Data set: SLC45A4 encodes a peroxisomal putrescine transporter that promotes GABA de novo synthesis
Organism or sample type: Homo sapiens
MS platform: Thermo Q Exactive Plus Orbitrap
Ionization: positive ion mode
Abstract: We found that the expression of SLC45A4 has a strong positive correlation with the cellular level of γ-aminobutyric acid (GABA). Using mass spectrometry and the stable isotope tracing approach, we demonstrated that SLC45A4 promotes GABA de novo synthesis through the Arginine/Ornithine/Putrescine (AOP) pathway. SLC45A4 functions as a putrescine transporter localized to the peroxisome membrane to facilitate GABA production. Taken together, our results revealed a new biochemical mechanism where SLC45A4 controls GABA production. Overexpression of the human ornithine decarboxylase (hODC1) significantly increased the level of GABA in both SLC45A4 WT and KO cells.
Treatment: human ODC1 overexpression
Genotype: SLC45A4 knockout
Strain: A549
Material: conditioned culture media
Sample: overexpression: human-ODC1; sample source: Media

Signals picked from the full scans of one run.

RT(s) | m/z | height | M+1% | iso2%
3 | 87.092 | 1.5e5 | - | -
18 | 474.291 | 3.8e4 | - | -
35 | 553.913 | 3.9e4 | - | -
38 | 573.936 | 3.9e4 | - | -
45 | 162.907 | 5.8e4 | - | -
55 | 614.939 | 1.2e5 | - | -
55 | 588.959 | 4.7e4 | - | -
55 | 619.882 | 4.2e4 | - | -
56 | 156.102 | 3.8e4 | - | -
58 | 393.298 | 3.7e4 | - | -
65 | 606.871 | 4.0e4 | - | -
67 | 619.882 | 3.9e4 | - | -
69 | 490.345 | 4.8e4 | - | -
69 | 392.288 | 6.9e4 | - | -
69 | 491.292 | 4.8e4 | - | -
69 | 650.396 | 3.9e4 | - | -
70 | 173.133 | 5.7e4 | - | -
70 | 191.143 | 5.4e4 | - | -
70 | 508.319 | 6.9e4 | - | -
70 | 384.347 | 6.3e4 | - | -
70 | 109.102 | 3.7e4 | - | -
70 | 408.308 | 1.6e5 | 32 | -
70 | 428.300 | 1.2e5 | - | -
70 | 472.327 | 7.9e4 | - | -
70 | 516.353 | 7.2e4 | - | -
70 | 198.185 | 7.2e4 | - | -
70 | 445.375 | 6.7e4 | - | -
70 | 744.510 | 6.1e4 | - | -
70 | 560.379 | 5.8e4 | - | -
70 | 502.317 | 5.7e4 | - | -
71 | 209.154 | 1.4e5 | - | -
71 | 341.317 | 8.1e4 | - | -
71 | 510.400 | 4.2e4 | - | -
71 | 350.290 | 1.7e5 | - | -
71 | 397.306 | 1.4e5 | - | -
71 | 422.321 | 8.9e4 | - | -
71 | 811.051 | 8.7e4 | - | -
71 | 378.321 | 6.9e4 | - | -
71 | 768.538 | 6.5e4 | - | -
71 | 227.201 | 5.7e4 | - | -
71 | 745.012 | 4.9e4 | - | -
72 | 383.279 | 1.9e5 | - | -
72 | 422.348 | 6.4e4 | - | -
72 | 436.319 | 5.5e4 | - | -
72 | 427.305 | 1.1e5 | - | -
72 | 441.333 | 9.4e4 | - | -
72 | 394.353 | 7.8e4 | - | -
72 | 428.337 | 6.6e4 | - | -
72 | 91.055 | 5.5e4 | - | -
72 | 854.576 | 5.5e4 | - | -
72 | 554.427 | 4.5e4 | - | -
72 | 535.883 | 1.7e5 | - | -
72 | 545.351 | 7.7e4 | - | -
72 | 229.199 | 7.2e4 | - | -
72 | 302.196 | 5.6e4 | - | -
72 | 876.588 | 5.0e4 | - | -
73 | 579.908 | 1.5e5 | - | -
73 | 438.343 | 1.5e5 | - | -
73 | 407.302 | 1.4e5 | - | -
73 | 595.934 | 1.3e5 | - | -
73 | 526.395 | 1.2e5 | 42 | -
73 | 438.379 | 1.2e5 | - | -
73 | 546.400 | 1.2e5 | - | -
73 | 482.405 | 1.1e5 | - | -
73 | 570.422 | 1.1e5 | 45 | -
73 | 121.065 | 9.1e4 | - | -
73 | 458.347 | 8.8e4 | - | -
73 | 570.940 | 8.7e4 | - | -
73 | 625.392 | 8.3e4 | - | -
73 | 832.562 | 8.2e4 | 73 | -
73 | 414.321 | 8.1e4 | - | -
73 | 766.525 | 7.3e4 | - | -
73 | 810.550 | 7.1e4 | - | -
73 | 742.495 | 6.6e4 | - | -
73 | 453.168 | 6.6e4 | - | -
73 | 487.297 | 6.5e4 | - | -
73 | 271.154 | 6.2e4 | - | -
73 | 326.378 | 6.1e4 | - | -
73 | 659.478 | 5.5e4 | - | -
73 | 604.406 | 5.4e4 | - | -
73 | 446.254 | 5.4e4 | - | -
73 | 654.442 | 5.3e4 | - | -
73 | 352.306 | 5.2e4 | - | -
73 | 370.296 | 5.0e4 | - | -
73 | 685.435 | 4.8e4 | - | -
73 | 399.178 | 4.7e4 | - | -
73 | 465.262 | 4.3e4 | - | -
73 | 394.316 | 1.8e5 | - | -
73 | 482.369 | 1.4e5 | - | -
73 | 537.340 | 1.3e5 | - | -
73 | 449.349 | 1.2e5 | - | -
73 | 581.366 | 1.0e5 | - | -
73 | 502.374 | 9.0e4 | - | -
73 | 316.321 | 8.8e4 | - | -
73 | 788.536 | 8.5e4 | - | -
73 | 227.128 | 8.5e4 | - | -
73 | 590.426 | 8.4e4 | - | -
73 | 588.959 | 7.6e4 | - | -
73 | 597.340 | 6.9e4 | - | -
73 | 526.432 | 6.4e4 | - | -
73 | 830.547 | 6.1e4 | - | -
73 | 570.457 | 5.8e4 | - | -
73 | 420.332 | 5.8e4 | - | -
73 | 471.331 | 5.7e4 | - | -
73 | 466.374 | 5.6e4 | - | -
73 | 553.314 | 5.6e4 | - | -
73 | 468.390 | 5.5e4 | - | -
73 | 678.478 | 5.5e4 | - | -
73 | 802.553 | 5.4e4 | - | -
73 | 509.288 | 5.2e4 | - | -
73 | 641.367 | 4.9e4 | - | -
73 | 416.249 | 4.4e4 | - | -
73 | 454.291 | 4.4e4 | - | -
73 | 410.348 | 3.9e4 | - | -
73 | 614.447 | 1.3e5 | 33 | -
73 | 702.500 | 1.1e5 | - | -
73 | 460.270 | 8.7e4 | - | -
73 | 468.317 | 7.5e4 | - | -
73 | 355.246 | 7.3e4 | - | -
73 | 496.347 | 5.8e4 | - | -
73 | 424.363 | 5.7e4 | - | -
73 | 730.530 | 4.8e4 | - | -
73 | 886.601 | 4.6e4 | - | -
73 | 95.086 | 4.6e4 | - | -
73 | 139.087 | 4.4e4 | - | -
73 | 396.332 | 4.3e4 | - | -
73 | 230.140 | 4.2e4 | - | -
73 | 354.264 | 3.9e4 | - | -
74 | 786.521 | 6.2e4 | - | -
74 | 634.453 | 6.1e4 | - | -
74 | 259.105 | 5.5e4 | - | -
74 | 698.469 | 6.1e4 | - | -
74 | 789.038 | 5.4e4 | - | -
74 | 512.416 | 4.7e4 | - | -
74 | 429.301 | 1.5e5 | 40 | -
74 | 289.293 | 9.2e4 | - | -
74 | 470.332 | 4.5e4 | - | -
75 | 451.816 | 1.8e5 | 40 | -
75 | 368.425 | 1.1e5 | - | -
75 | 490.330 | 7.4e4 | - | -
75 | 382.316 | 5.8e4 | - | -
75 | 301.056 | 5.0e4 | - | -
75 | 755.525 | 4.7e4 | - | -
75 | 928.620 | 1.3e5 | 45 | -
75 | 658.474 | 1.1e5 | - | -
75 | 746.526 | 9.2e4 | - | -
75 | 512.343 | 7.4e4 | - | -
75 | 312.362 | 7.1e4 | - | -
75 | 790.553 | 7.1e4 | - | -
75 | 874.573 | 4.2e4 | - | -
75 | 243.082 | 3.8e4 | - | -
75 | 384.208 | 1.8e5 | - | -
75 | 495.340 | 1.7e5 | 55 | -
75 | 517.354 | 9.6e4 | 60 | -
75 | 534.358 | 5.5e4 | - | -
75 | 250.178 | 4.7e4 | - | -
75 | 86.061 | 4.2e4 | - | -
75 | 141.114 | 3.9e4 | - | -
76 | 539.367 | 4.6e4 | - | -
76 | 420.279 | 9.9e4 | - | -
76 | 209.173 | 4.5e4 | - | -
76 | 703.470 | 4.6e4 | - | -
76 | 286.249 | 4.5e4 | - | -
76 | 392.288 | 3.9e4 | - | -
77 | 214.180 | 4.8e4 | - | -
77 | 430.389 | 4.3e4 | - | -
77 | 167.118 | 3.9e4 | - | -
78 | 623.416 | 6.3e4 | - | -
78 | 129.018 | 4.9e4 | - | -
78 | 235.154 | 4.8e4 | - | -
78 | 392.265 | 4.3e4 | - | -
78 | 274.274 | 1.8e5 | - | -
78 | 689.456 | 9.7e4 | 76 | -
78 | 115.076 | 4.1e4 | - | -
78 | 341.316 | 3.8e4 | - | -
78 | 631.414 | 1.7e5 | 72 | -
78 | 609.401 | 1.3e5 | - | -
78 | 587.388 | 1.0e5 | 62 | -
78 | 733.482 | 8.9e4 | - | -
78 | 755.495 | 7.6e4 | - | -
78 | 565.376 | 5.8e4 | 69 | -
78 | 101.060 | 4.5e4 | - | -
79 | 675.942 | 1.8e5 | 42 | -
79 | 719.968 | 1.7e5 | 54 | -
79 | 711.469 | 9.6e4 | 69 | -
79 | 667.443 | 9.0e4 | 64 | -
79 | 645.430 | 7.7e4 | - | -
79 | 760.585 | 5.8e4 | - | -
79 | 778.010 | 5.7e4 | - | -
79 | 402.358 | 5.6e4 | - | -
79 | 111.067 | 3.9e4 | - | -
79 | 763.492 | 1.6e5 | 80 | -
79 | 755.997 | 5.5e4 | - | -
79 | 252.189 | 4.6e4 | - | -
79 | 235.118 | 3.9e4 | - | -
80 | 741.479 | 1.8e5 | 88 | -
80 | 785.505 | 1.4e5 | 72 | -
80 | 609.903 | 9.4e4 | - | -
80 | 244.264 | 7.8e4 | - | -
80 | 733.984 | 6.7e4 | - | -
80 | 304.286 | 6.1e4 | - | -
80 | 777.508 | 6.0e4 | - | -
80 | 282.191 | 5.1e4 | - | -
80 | 800.023 | 4.1e4 | - | -
80 | 807.518 | 1.0e5 | 77 | -
80 | 548.364 | 7.2e4 | - | -
80 | 829.531 | 6.1e4 | 80 | -
80 | 200.201 | 4.6e4 | - | -
80 | 273.167 | 1.1e5 | - | -
80 | 651.399 | 8.4e4 | - | -
80 | 369.224 | 6.5e4 | - | -
80 | 413.250 | 4.8e4 | - | -
80 | 415.278 | 4.7e4 | - | -
80 | 230.140 | 4.2e4 | - | -
81 | 230.248 | 6.6e4 | - | -
81 | 169.170 | 5.9e4 | - | -
81 | 166.098 | 4.9e4 | - | -
81 | 205.147 | 8.2e4 | - | -
81 | 522.356 | 3.9e4 | - | -
81 | 401.263 | 3.7e4 | - | -
81 | 307.186 | 1.3e5 | - | -
81 | 372.223 | 1.2e5 | - | -
81 | 297.217 | 1.1e5 | - | -
81 | 564.360 | 1.1e5 | - | -
81 | 524.371 | 9.8e4 | - | -
81 | 328.212 | 9.1e4 | - | -
81 | 421.260 | 7.4e4 | - | -
81 | 604.354 | 6.7e4 | - | -
81 | 443.273 | 6.6e4 | - | -
81 | 242.100 | 5.9e4 | - | -
81 | 542.336 | 5.8e4 | - | -
81 | 592.390 | 5.8e4 | - | -
81 | 395.239 | 5.7e4 | - | -
81 | 289.126 | 5.6e4 | - | -
81 | 323.197 | 5.6e4 | - | -
81 | 443.233 | 5.5e4 | - | -
81 | 460.311 | 5.4e4 | - | -
81 | 636.417 | 4.8e4 | - | -
81 | 344.207 | 4.8e4 | - | -
81 | 465.286 | 4.6e4 | - | -
81 | 155.118 | 4.6e4 | - | -
81 | 174.149 | 3.9e4 | - | -
82 | 540.832 | 1.8e5 | - | -
82 | 476.307 | 1.6e5 | - | -
82 | 716.435 | 1.6e5 | 75 | -
82 | 261.131 | 1.5e5 | - | -
82 | 738.448 | 1.4e5 | 61 | -
82 | 496.339 | 1.3e5 | 26 | -
82 | 520.333 | 1.3e5 | - | -
82 | 257.100 | 1.1e5 | - | -
82 | 351.213 | 8.8e4 | - | -
82 | 527.661 | 6.8e4 | - | -
82 | 648.380 | 6.8e4 | - | -
82 | 652.412 | 6.4e4 | - | -
82 | 498.310 | 5.4e4 | - | -
82 | 512.986 | 5.3e4 | - | -
82 | 177.038 | 4.7e4 | - | -
82 | 416.286 | 4.7e4 | - | -
82 | 782.474 | 4.6e4 | - | -
82 | 301.205 | 6.4e4 | - | -
82 | 495.314 | 6.4e4 | - | -
82 | 517.328 | 6.0e4 | - | -
82 | 185.165 | 5.7e4 | - | -
82 | 760.461 | 5.5e4 | 107 | -
82 | 241.116 | 5.2e4 | - | -
82 | 377.233 | 5.1e4 | - | -
82 | 227.187 | 4.3e4 | - | -
82 | 432.281 | 1.9e5 | 22 | -
82 | 322.213 | 7.7e4 | - | -
82 | 608.386 | 7.6e4 | - | -
82 | 298.186 | 5.5e4 | - | -
82 | 209.139 | 4.5e4 | - | -
82 | 194.147 | 4.4e4 | - | -
82 | 696.439 | 4.2e4 | - | -
82 | 310.222 | 4.0e4 | - | -
82 | 141.066 | 4.0e4 | - | -
83 | 474.291 | 1.7e5 | 38 | -
83 | 451.289 | 8.0e4 | - | -
83 | 473.301 | 8.0e4 | - | -
83 | 430.265 | 7.6e4 | - | -
83 | 305.157 | 5.9e4 | - | -
83 | 692.406 | 5.7e4 | - | -
83 | 345.231 | 5.6e4 | - | -
83 | 240.152 | 4.9e4 | - | -
83 | 539.341 | 4.5e4 | - | -
83 | 416.249 | 8.8e4 | - | -
83 | 223.058 | 7.2e4 | - | -
83 | 267.144 | 4.3e4 | - | -
83 | 203.995 | 6.2e4 | - | -
83 | 309.217 | 6.2e4 | - | -
83 | 407.262 | 5.1e4 | - | -
83 | 253.175 | 4.1e4 | - | -
84 | 166.055 | 1.2e5 | - | -
84 | 245.100 | 1.2e5 | - | -
84 | 219.110 | 1.1e5 | - | -
84 | 452.278 | 9.9e4 | - | -
84 | 339.018 | 5.9e4 | - | -
84 | 163.100 | 5.0e4 | - | -
84 | 256.014 | 1.1e5 | - | -
84 | 156.088 | 8.2e4 | - | -
84 | 98.976 | 7.8e4 | - | -
84 | 319.136 | 6.3e4 | - | -
84 | 188.128 | 4.1e4 | - | -
84 | 185.021 | 1.7e5 | - | -
84 | 206.028 | 1.3e5 | - | -
84 | 247.004 | 8.5e4 | - | -
84 | 297.991 | 7.8e4 | - | -
84 | 429.275 | 7.8e4 | - | -
84 | 141.005 | 7.2e4 | - | -
84 | 116.107 | 5.7e4 | - | -
84 | 270.040 | 5.5e4 | - | -
84 | 187.058 | 4.6e4 | - | -
84 | 183.051 | 4.0e4 | - | -
85 | 158.013 | 1.6e5 | - | -
85 | 124.024 | 1.3e5 | - | -
85 | 154.005 | 8.4e4 | - | -
85 | 152.203 | 6.3e4 | - | -
85 | 111.067 | 5.8e4 | - | -
85 | 183.161 | 4.3e4 | - | -
85 | 338.968 | 3.7e4 | - | -
85 | 139.018 | 9.7e4 | - | -
85 | 182.026 | 6.2e4 | - | -
86 | 129.139 | 7.2e4 | - | -
86 | 229.013 | 6.5e4 | - | -
86 | 186.043 | 4.6e4 | - | -
86 | 97.992 | 4.5e4 | - | -
86 | 183.062 | 1.6e5 | - | -
86 | 231.084 | 1.5e5 | - | -
86 | 265.177 | 1.5e5 | - | -
86 | 358.207 | 1.4e5 | - | -
86 | 128.954 | 1.3e5 | - | -
86 | 204.226 | 1.0e5 | - | -
86 | 239.978 | 8.9e4 | - | -
86 | 188.176 | 8.3e4 | - | -
86 | 446.260 | 5.5e4 | - | -
86 | 160.181 | 5.4e4 | - | -
86 | 100.051 | 5.2e4 | - | -
86 | 214.998 | 5.2e4 | - | -
86 | 226.144 | 5.1e4 | - | -
86 | 209.969 | 4.4e4 | - | -
86 | 235.018 | 4.3e4 | - | -
86 | 204.016 | 4.0e4 | - | -
86 | 156.102 | 3.9e4 | - | -
86 | 250.995 | 9.7e4 | - | -
86 | 503.294 | 4.1e4 | - | -
87 | 180.102 | 1.4e5 | - | -
87 | 194.041 | 7.9e4 | - | -
87 | 323.040 | 4.6e4 | - | -
87 | 210.019 | 1.0e5 | - | -
87 | 260.044 | 9.4e4 | - | -
87 | 186.996 | 6.7e4 | - | -
87 | 152.071 | 5.6e4 | - | -
87 | 183.025 | 5.1e4 | - | -
87 | 94.066 | 4.6e4 | - | -
87 | 237.196 | 3.7e4 | - | -
87 | 242.053 | 1.1e5 | - | -
87 | 201.026 | 9.9e4 | - | -
88 | 202.056 | 6.2e4 | - | -
88 | 89.116 | 6.0e4 | - | -
88 | 158.996 | 5.5e4 | - | -
88 | 224.128 | 7.9e4 | - | -
88 | 166.098 | 3.9e4 | - | -
88 | 314.181 | 1.5e5 | - | -
88 | 197.122 | 5.9e4 | - | -
88 | 257.179 | 5.1e4 | - | -
89 | 218.034 | 1.5e5 | - | -
89 | 160.076 | 1.1e5 | - | -
89 | 140.068 | 9.2e4 | - | -
89 | 127.123 | 7.0e4 | - | -
89 | 472.275 | 4.7e4 | - | -
89 | 206.067 | 3.8e4 | - | -
89 | 202.180 | 5.3e4 | - | -
89 | 318.264 | 4.2e4 | - | -
89 | 270.155 | 1.4e5 | - | -
89 | 252.171 | 5.4e4 | - | -
89 | 201.997 | 4.8e4 | - | -
89 | 158.097 | 4.5e4 | - | -
89 | 161.165 | 4.0e4 | - | -
90 | 234.170 | 6.3e4 | - | -
90 | 560.328 | 5.9e4 | - | -
90 | 685.849 | 5.2e4 | - | -
90 | 134.118 | 5.2e4 | - | -
90 | 799.766 | 4.4e4 | - | -
90 | 503.294 | 4.0e4 | - | -
90 | 232.014 | 3.9e4 | - | -
90 | 155.118 | 3.8e4 | - | -
90 | 240.028 | 8.5e4 | - | -
90 | 256.024 | 7.9e4 | - | -
90 | 178.108 | 5.4e4 | - | -
90 | 613.360 | 4.7e4 | - | -
90 | 100.087 | 7.0e4 | - | -
90 | 216.028 | 5.7e4 | - | -
90 | 215.223 | 5.4e4 | - | -
90 | 205.033 | 4.2e4 | - | -
91 | 275.110 | 1.3e5 | - | -
91 | 146.019 | 6.6e4 | - | -
91 | 117.030 | 4.2e4 | - | -
91 | 180.095 | 4.0e4 | - | -
91 | 75.045 | 1.1e5 | - | -
91 | 569.333 | 5.7e4 | - | -
